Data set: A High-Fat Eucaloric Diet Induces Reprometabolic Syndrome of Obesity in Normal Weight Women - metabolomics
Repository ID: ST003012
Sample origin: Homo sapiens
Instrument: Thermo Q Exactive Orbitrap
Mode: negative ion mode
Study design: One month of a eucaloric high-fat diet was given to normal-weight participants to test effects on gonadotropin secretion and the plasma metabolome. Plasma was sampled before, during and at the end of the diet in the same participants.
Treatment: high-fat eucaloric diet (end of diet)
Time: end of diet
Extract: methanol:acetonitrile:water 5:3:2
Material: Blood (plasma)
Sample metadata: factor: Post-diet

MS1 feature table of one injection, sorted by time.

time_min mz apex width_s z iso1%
1.43 238.932 2.9e4 5 - -
1.43 666.867 2.7e4 4 - -
1.43 610.880 2.1e4 3 - -
1.43 732.840 2.1e4 2 - -
1.43 278.924 1.9e4 3 - -
1.43 678.868 1.8e4 2 - -
1.43 410.861 1.6e4 2 - -
1.43 412.884 1.5e4 2 - -
1.43 636.857 1.2e4 2 - -
1.43 154.995 1.2e4 3 - -
1.44 452.923 1.5e5 5 - -
1.44 626.876 7.2e4 4 - -
1.44 438.886 1.9e4 3 - -
1.44 157.051 1.4e4 7 - -
1.45 314.969 3.7e4 7 - -
1.45 800.827 1.5e4 2 - -
1.45 434.918 1.4e4 3 - -
1.45 100.998 1.5e5 2 - -
1.45 504.916 1.4e5 5 - -
1.45 126.994 5.5e4 13 - -
1.45 304.927 2.7e4 4 - -
1.45 497.908 1.4e4 2 - -
1.45 198.931 1.3e4 6 - -
1.46 588.898 5.0e4 4 - -
1.46 694.863 4.5e4 4 - -
1.46 372.915 1.8e4 4 - -
1.47 572.903 9.9e4 4 - -
1.47 640.891 9.3e4 4 - -
1.47 520.910 7.3e4 4 - -
1.47 452.960 7.2e4 6 - -
1.47 708.879 6.8e4 3 - -
1.47 776.867 3.6e4 4 - -
1.47 612.896 3.3e4 4 - -
1.47 670.903 2.8e4 4 - -
1.47 558.923 2.2e4 4 - -
1.47 506.874 2.1e4 4 - -
1.47 626.911 1.9e4 3 - -
1.47 520.947 1.9e4 4 - -
1.47 380.946 1.6e4 4 - -
1.47 466.939 2.2e5 6 1 10
1.47 534.926 1.4e5 5 - -
1.47 384.972 1.3e5 6 - -
1.47 382.956 1.0e5 6 - -
1.47 518.931 8.8e4 5 - -
1.47 616.930 8.8e4 4 - -
1.47 450.944 8.5e4 6 - -
1.47 141.010 8.0e4 2 - -
1.47 586.919 8.0e4 5 - -
1.47 654.907 7.8e4 3 - -
1.47 602.914 6.7e4 5 - -
1.47 668.923 6.1e4 4 - -
1.47 464.960 5.9e4 6 - -
1.47 722.895 5.5e4 4 - -
1.47 684.919 3.2e4 4 - -
1.47 246.981 2.8e4 10 - -
1.47 199.069 2.8e4 19 - -
1.47 804.897 2.7e4 4 - -
1.47 762.850 2.5e4 3 - -
1.47 468.897 2.2e4 4 - -
1.47 656.864 2.1e4 2 - -
1.47 385.939 1.9e4 4 - -
1.47 448.934 1.9e4 5 - -
1.47 490.937 1.8e4 3 - -
1.47 314.990 1.4e4 3 - -
1.48 398.951 3.9e5 7 - -
1.48 316.985 2.3e5 7 1 8
1.48 466.975 6.5e4 4 - -
1.48 790.882 3.6e4 3 - -
1.48 872.885 1.9e4 1 - -
1.48 386.930 1.9e4 6 - -
1.48 452.903 1.8e4 4 - -
1.48 94.040 1.2e4 3 - -
1.49 332.968 2.3e4 7 - -
1.49 549.945 2.2e4 6 - -
1.49 191.057 1.9e4 12 - -
1.49 858.868 1.9e4 4 - -
1.49 332.004 1.8e4 3 - -
1.49 281.073 1.6e4 3 - -
1.49 318.953 1.5e4 5 - -
1.50 886.901 2.3e4 3 - -
1.50 480.954 3.8e5 4 1 10
1.50 166.993 3.7e5 13 - -
1.50 562.957 2.5e5 6 1 14
1.50 331.000 2.1e5 8 - -
1.50 248.997 2.0e5 11 - -
1.50 548.942 1.7e5 4 - -
1.50 630.946 1.4e5 5 1 24
1.50 398.988 1.3e5 7 - -
1.50 532.947 8.8e4 5 - -
1.50 726.966 6.9e4 6 - -
1.50 195.992 6.8e4 11 - -
1.50 614.950 6.6e4 6 - -
1.50 127.039 6.4e4 3 - -
1.50 396.972 6.3e4 7 - -
1.50 682.938 5.9e4 5 - -
1.50 698.934 5.2e4 4 - -
1.50 750.926 5.2e4 4 - -
1.50 278.996 5.1e4 9 - -
1.50 696.953 4.6e4 5 - -
1.50 560.979 4.2e4 6 - -
1.50 736.910 3.9e4 5 - -
1.50 764.941 3.9e4 4 - -
1.50 127.016 3.2e4 3 - -
1.50 326.975 3.1e4 11 - -
1.50 196.992 2.8e4 7 - -
1.50 846.944 2.8e4 6 - -
1.50 258.987 2.6e4 8 - -
1.50 126.985 2.3e4 5 - -
1.50 462.950 2.3e4 8 - -
1.50 312.959 2.3e4 7 - -
1.50 140.998 2.3e4 5 - -
1.50 84.021 2.2e4 3 - -
1.50 141.026 2.0e4 3 - -
1.50 617.931 1.8e4 3 - -
1.50 592.994 1.7e4 2 - -
1.50 116.053 1.7e4 35 - -
1.50 139.014 1.7e4 3 - -
1.50 263.972 1.5e4 7 - -
1.51 658.977 2.0e5 6 1 19
1.51 644.961 1.9e5 5 1 16
1.51 413.003 8.7e4 8 - -
1.51 509.989 8.5e4 6 - -
1.51 740.981 7.5e4 5 - -
1.51 712.950 7.4e4 3 - -
1.51 546.963 6.8e4 6 - -
1.51 600.935 6.4e4 5 - -
1.51 754.996 6.2e4 5 - -
1.51 628.966 4.5e4 6 - -
1.51 606.008 4.4e4 6 - -
1.51 361.000 4.0e4 6 - -
1.51 794.952 3.7e4 4 - -
1.51 478.975 3.7e4 8 - -
1.51 346.984 3.2e4 9 - -
1.51 822.984 3.2e4 4 - -
1.51 399.955 3.1e4 8 - -
1.51 778.957 2.9e4 5 - -
1.51 673.996 2.8e4 5 - -
1.51 116.971 2.8e4 16 - -
1.51 476.965 2.7e4 8 - -
1.51 443.004 2.6e4 7 - -
1.51 832.929 2.5e4 5 - -
1.51 490.981 2.5e4 6 - -
1.51 544.953 1.7e4 4 - -
1.51 291.024 1.7e4 3 - -
1.51 394.962 1.5e4 5 - -
1.53 181.009 3.6e5 10 - -
1.53 590.989 3.5e5 6 - -
1.53 576.973 3.3e5 7 1 16
1.53 359.999 2.0e5 7 - -
1.53 672.993 1.8e5 6 - -
1.53 263.013 1.6e5 9 - -
1.53 113.980 1.4e5 12 - -
1.53 345.983 1.3e5 9 - -
1.53 125.042 1.2e5 9 - -
1.53 127.995 1.1e5 9 - -
1.53 112.988 8.1e4 9 - -
1.53 293.012 5.5e4 7 - -
1.53 261.018 4.6e4 8 - -
1.53 470.033 4.5e4 6 - -
1.53 289.050 3.5e4 6 - -
1.53 343.021 3.4e4 7 - -
1.53 67.986 3.3e4 9 - -
1.53 247.002 3.1e4 7 - -
1.53 808.968 3.1e4 5 - -
1.53 329.006 2.9e4 9 - -
1.53 207.046 2.8e4 8 - -
1.53 715.039 2.5e4 4 - -
1.53 684.895 2.0e4 4 - -
1.53 340.990 1.7e4 5 - -
1.53 191.057 1.6e4 2 - -
1.53 277.987 1.6e4 4 - -
1.54 836.998 3.4e4 3 - -
1.54 113.992 2.8e4 9 - -
1.54 783.026 1.6e4 4 - -
1.55 646.920 6.0e4 9 - -
1.55 769.011 4.6e4 4 - -
1.55 710.969 3.0e4 4 - -
1.55 537.017 4.2e5 6 1 15
1.55 469.030 3.7e5 6 - -
1.55 605.005 3.0e5 6 - -
1.55 551.033 1.8e5 5 1 17
1.55 687.008 1.4e5 5 1 20
1.55 210.007 1.2e5 9 - -
1.55 442.002 1.1e5 7 - -
1.55 345.016 1.1e5 8 - -
1.55 702.982 1.0e5 6 - -
1.55 524.005 8.7e4 5 - -
1.55 701.024 7.7e4 5 - -
1.55 633.036 6.1e4 5 - -
1.55 756.955 5.7e4 5 - -
1.55 591.993 5.3e4 5 - -
1.55 742.939 5.0e4 6 - -
1.55 784.985 4.2e4 5 - -
1.55 838.957 3.2e4 4 - -
1.55 472.986 3.1e4 5 - -
1.55 675.954 2.9e4 5 - -
1.55 425.025 2.8e4 4 - -
1.55 193.072 2.7e4 12 - -
1.55 792.972 2.3e4 3 - -
1.55 411.009 2.3e4 4 - -
1.55 439.040 2.0e4 4 - -
1.55 67.224 1.6e4 2 - -
1.56 620.979 2.0e5 6 1 17
1.56 619.020 1.7e5 5 1 28
1.56 688.966 1.3e5 6 1 18
1.56 660.936 9.2e4 6 1 24
1.56 770.969 5.6e4 5 - -
1.56 716.997 5.0e4 4 - -
1.56 457.976 4.9e4 6 - -
1.56 649.010 4.5e4 5 - -
1.56 275.034 3.7e4 9 - -
1.56 852.972 2.8e4 3 - -
1.56 185.017 2.5e4 5 - -
1.56 594.947 2.3e4 5 - -
1.56 608.963 2.3e4 5 - -
1.56 642.981 2.2e4 6 - -
1.56 766.898 2.2e4 3 - -
1.56 567.007 7.9e4 5 - -
1.56 82.002 3.7e4 9 - -
1.56 140.970 3.6e4 9 - -
1.56 607.966 3.4e4 7 - -
1.56 824.941 3.3e4 6 - -
1.57 634.994 1.3e5 5 1 22
1.57 540.974 3.5e4 5 - -
1.57 712.925 2.3e4 3 - -
1.58 538.976 3.1e5 6 - -
1.58 552.991 2.1e5 6 1 13
1.58 674.951 1.3e5 6 - -
1.58 141.023 6.2e4 9 - -
1.58 141.061 4.2e4 10 - -
1.58 357.037 3.3e4 7 - -
1.58 142.011 3.2e4 14 - -
1.58 404.004 3.2e4 5 - -
1.58 225.024 3.1e4 7 - -
1.58 193.030 3.1e4 9 - -
1.58 630.923 2.7e4 7 - -
1.58 732.970 2.6e4 4 - -
1.58 593.951 2.5e4 6 - -
1.58 126.904 1.6e4 3 - -
1.58 141.010 1.4e5 6 - -
1.58 485.004 1.4e5 5 1 16
1.58 127.006 5.1e4 10 - -
1.58 141.033 3.5e4 4 - -
1.58 772.928 3.5e4 5 - -
1.58 404.998 2.8e4 4 - -
1.58 151.062 2.4e4 4 - -
1.58 698.911 2.1e4 5 - -
1.59 428.976 4.1e4 6 - -
1.59 109.985 3.8e4 17 - -
1.59 126.985 2.3e4 2 - -
1.59 524.960 3.6e5 6 1 14
1.59 470.988 3.5e5 6 1 13
1.59 428.941 2.9e5 6 - -
1.59 403.000 2.8e5 6 - -
1.59 606.963 2.2e5 6 - -
1.59 143.020 2.2e5 10 - -
1.59 592.947 1.9e5 6 - -
1.59 141.011 1.5e5 4 - -
1.59 554.949 1.4e5 5 - -
1.59 578.932 1.3e5 7 1 17
1.59 622.937 1.2e5 5 - -
1.59 486.962 1.1e5 5 - -
1.59 111.026 8.1e4 10 - -
1.59 704.941 6.6e4 4 - -
1.59 307.985 6.5e4 6 - -
1.59 650.968 5.9e4 4 - -
1.59 539.979 5.5e4 6 - -
1.59 718.956 5.2e4 4 - -
1.59 500.978 5.0e4 5 - -
1.59 638.911 4.6e4 5 - -
1.59 124.000 4.5e4 9 - -
1.59 322.995 3.5e4 6 - -
1.59 127.008 3.3e4 9 - -
1.59 758.913 3.3e4 5 - -
1.59 211.008 3.3e4 9 - -
1.59 227.101 3.1e4 14 - -
1.59 582.981 2.9e4 4 - -
1.59 786.944 2.9e4 5 - -
1.59 556.948 2.9e4 4 - -
1.59 542.932 2.6e4 4 - -
1.59 511.947 2.5e4 7 - -
1.59 541.937 2.4e4 3 - -
1.59 624.936 2.3e4 4 - -
1.59 854.930 2.2e4 3 - -
1.59 473.949 2.2e4 3 - -
1.60 636.953 8.8e4 5 - -
1.60 632.904 4.1e4 6 - -
1.60 562.936 3.8e4 6 - -
1.60 728.922 3.1e4 8 - -
1.60 800.959 2.3e4 3 - -
1.60 788.902 1.8e4 2 - -
1.60 459.934 1.6e4 3 - -
1.61 126.996 1.1e5 5 - -
1.61 482.949 2.5e4 3 - -
1.61 734.929 1.5e4 3 - -
1.61 510.944 2.4e5 6 - -
1.61 238.994 1.8e5 6 - -
1.61 608.922 1.2e5 5 - -
1.61 114.989 1.0e5 17 - -
1.61 568.965 8.9e4 5 - -
1.61 690.925 8.6e4 4 - -
1.61 564.916 7.8e4 7 - -
1.61 418.975 7.4e4 5 - -
1.61 676.909 7.4e4 5 - -
1.61 308.979 5.4e4 6 - -
1.61 458.970 4.0e4 6 - -
1.61 444.953 4.0e4 5 - -
1.61 443.960 3.8e4 5 - -
1.61 652.927 3.7e4 4 - -
1.61 548.921 3.5e4 6 - -
1.61 616.908 3.3e4 8 - -
1.61 347.942 3.0e4 5 - -
1.61 744.897 3.0e4 4 - -
1.61 584.939 3.0e4 3 - -
1.61 494.951 2.7e4 7 - -
1.61 480.934 2.7e4 7 - -
1.61 720.914 2.7e4 3 - -
1.61 555.953 2.5e4 3 - -
1.61 730.881 2.3e4 3 - -
1.61 602.893 2.1e4 5 - -
1.61 610.921 1.8e4 3 - -
1.62 224.978 2.7e5 6 - -
1.62 496.929 1.8e5 6 - -
1.62 458.931 1.8e5 5 - -
1.62 472.946 1.8e5 4 - -
1.62 404.959 1.6e5 5 - -
1.62 540.934 1.5e5 5 - -
1.62 482.913 1.0e5 5 - -
1.62 594.906 9.4e4 5 - -
1.62 346.974 7.0e4 6 - -
1.62 376.966 5.1e4 6 - -
1.62 570.924 4.9e4 5 - -
1.62 624.896 4.7e4 4 - -
1.62 97.010 4.5e4 14 - -
1.62 662.894 4.5e4 4 - -
1.62 692.883 4.0e4 4 - -
1.62 322.001 3.7e4 6 - -
1.62 429.945 3.6e4 5 - -
1.62 512.942 3.5e4 7 - -
1.62 534.905 3.2e4 9 - -
1.62 474.944 2.4e4 5 - -
1.62 338.970 1.8e4 2 - -
1.62 414.925 1.7e5 5 - -
1.62 706.898 3.0e4 5 - -
1.62 466.918 2.5e4 5 - -
1.63 390.943 2.5e5 4 - -
1.63 376.928 2.5e5 3 - -
1.63 444.915 1.8e5 4 - -
1.63 526.918 1.5e5 5 - -
1.63 512.902 1.3e5 4 - -
1.63 336.972 9.1e4 4 - -
1.63 332.959 8.0e4 5 - -
1.63 542.892 6.4e4 3 - -
1.63 414.961 6.4e4 6 - -
1.63 556.908 5.8e4 4 - -
1.63 430.936 5.3e4 4 - -
1.63 610.879 4.6e4 3 - -
1.63 550.900 4.6e4 4 - -
1.63 468.897 4.2e4 4 - -
1.63 392.941 4.0e4 4 - -
1.63 648.877 3.6e4 4 - -
1.63 664.852 3.4e4 1 - -
1.63 324.954 3.3e4 4 - -
1.63 498.924 3.0e4 2 - -
1.63 452.902 2.9e4 3 - -
1.63 520.890 2.9e4 3 - -
1.63 514.899 2.9e4 4 - -
1.63 528.916 2.6e4 3 - -
1.63 484.907 2.6e4 3 - -
1.63 76.003 2.5e4 9 - -
1.63 564.894 2.5e4 2 - -
1.63 406.957 2.4e4 4 - -
1.63 468.933 2.4e4 3 - -
1.63 460.927 2.4e4 4 - -
1.63 398.931 2.4e4 4 - -
1.64 322.956 1.7e5 4 - -
1.64 528.877 7.4e4 3 - -
1.64 474.905 6.9e4 3 - -
1.64 580.890 5.9e4 4 - -
1.64 596.864 5.5e4 3 - -
1.64 400.946 4.9e4 5 - -
1.64 488.920 4.9e4 4 - -
1.64 550.879 3.2e4 2 - -
1.64 502.936 2.9e4 3 - -
1.64 604.852 2.4e4 1 - -
1.64 354.925 2.3e4 3 - -
1.64 332.922 2.7e5 4 - -
1.64 430.899 1.3e5 4 - -
1.64 318.943 9.7e4 3 - -
1.64 498.887 8.8e4 3 - -
1.64 400.910 8.2e4 3 - -
1.64 386.931 5.3e4 4 - -
1.64 416.920 5.0e4 4 - -
1.64 566.874 4.4e4 3 - -
1.64 378.925 4.1e4 4 - -
1.64 558.867 3.4e4 1 - -
1.64 310.938 3.2e4 3 - -
1.64 612.838 3.0e4 2 - -
1.64 254.968 2.6e4 3 - -
1.64 446.911 2.5e4 3 - -
